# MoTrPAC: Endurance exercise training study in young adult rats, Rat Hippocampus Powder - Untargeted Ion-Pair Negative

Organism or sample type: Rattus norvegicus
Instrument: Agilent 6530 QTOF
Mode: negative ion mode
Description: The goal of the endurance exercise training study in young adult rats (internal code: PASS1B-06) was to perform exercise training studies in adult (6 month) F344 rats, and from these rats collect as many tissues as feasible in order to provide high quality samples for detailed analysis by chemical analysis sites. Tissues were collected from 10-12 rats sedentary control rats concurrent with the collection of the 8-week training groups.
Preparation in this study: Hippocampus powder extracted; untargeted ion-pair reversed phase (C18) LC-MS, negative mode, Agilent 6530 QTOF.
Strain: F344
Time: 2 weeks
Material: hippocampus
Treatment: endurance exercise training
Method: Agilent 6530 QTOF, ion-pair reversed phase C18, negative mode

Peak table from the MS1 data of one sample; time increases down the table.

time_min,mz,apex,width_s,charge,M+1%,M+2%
17.12,572.312,1.6e3,11,-,-,-
17.12,429.253,1.2e3,12,-,-,-
17.14,564.344,4.4e3,7,1,51,-
17.14,615.537,2.5e3,5,1,54,-
17.14,394.257,2.0e3,10,-,-,-
17.14,861.572,1.6e3,8,-,-,-
17.14,1118.512,1.4e3,14,-,-,-
17.14,978.915,1.3e3,10,-,-,-
17.16,1118.011,3.0e3,11,-,-,-
17.16,803.613,1.9e3,18,-,-,-
17.16,494.327,1.2e3,10,-,-,-
17.16,1115.521,1.1e3,11,-,-,-
17.16,473.284,1.1e3,5,-,-,-
17.17,1105.038,2.7e3,11,2,118,-
17.17,867.589,2.4e3,13,-,-,-
17.17,977.911,1.3e3,9,-,-,-
17.17,958.487,1.2e3,4,-,-,-
17.17,776.595,1.1e3,54,-,-,-
17.19,1158.999,3.2e3,10,2,121,-
17.19,1137.512,2.7e3,12,2,91,-
17.19,1180.000,1.1e3,14,2,127,-
17.19,863.573,1.1e3,6,-,-,-
17.19,898.608,1.0e3,25,-,-,-
17.21,446.331,4.4e3,8,1,40,-
17.21,1096.025,3.9e3,10,1,33,-
17.21,1116.027,1.8e3,16,-,-,-
17.21,928.531,1.3e3,7,-,-,-
17.21,878.648,1.1e3,7,-,-,-
17.22,743.632,1.8e3,13,-,-,-
17.22,960.599,1.5e3,25,-,-,-
17.22,857.563,1.1e3,7,-,-,-
17.22,62.986,1.0e3,12,-,-,-
17.24,409.312,3.7e3,8,1,37,-
17.24,814.560,1.5e3,33,-,-,-
17.24,852.554,1.0e3,17,-,-,-
17.24,918.543,1.0e3,7,-,-,-
17.26,957.629,2.0e3,11,-,-,-
17.26,858.555,1.3e3,9,-,-,-
17.27,472.347,4.3e3,6,1,30,-
17.27,916.591,1.7e3,21,-,-,-
17.27,862.633,1.3e3,7,-,-,-
17.29,878.513,1.4e3,23,-,-,-
17.29,863.621,1.4e3,11,-,-,-
17.29,779.582,1.1e3,12,-,-,-
17.29,813.583,1.0e3,17,-,-,-
17.31,1076.534,2.6e3,15,1,31,-
17.31,407.021,1.1e3,8,-,-,-
17.31,926.558,1.0e3,12,-,-,-
17.32,747.618,1.6e3,20,1,70,-
17.34,877.555,1.7e3,17,-,-,-
17.36,1077.038,1.7e3,10,-,-,-
17.37,929.530,1.4e3,14,-,-,-
17.37,898.613,1.3e3,8,-,-,-
17.39,839.564,1.1e3,30,-,-,-
17.42,667.428,1.1e3,19,-,-,-
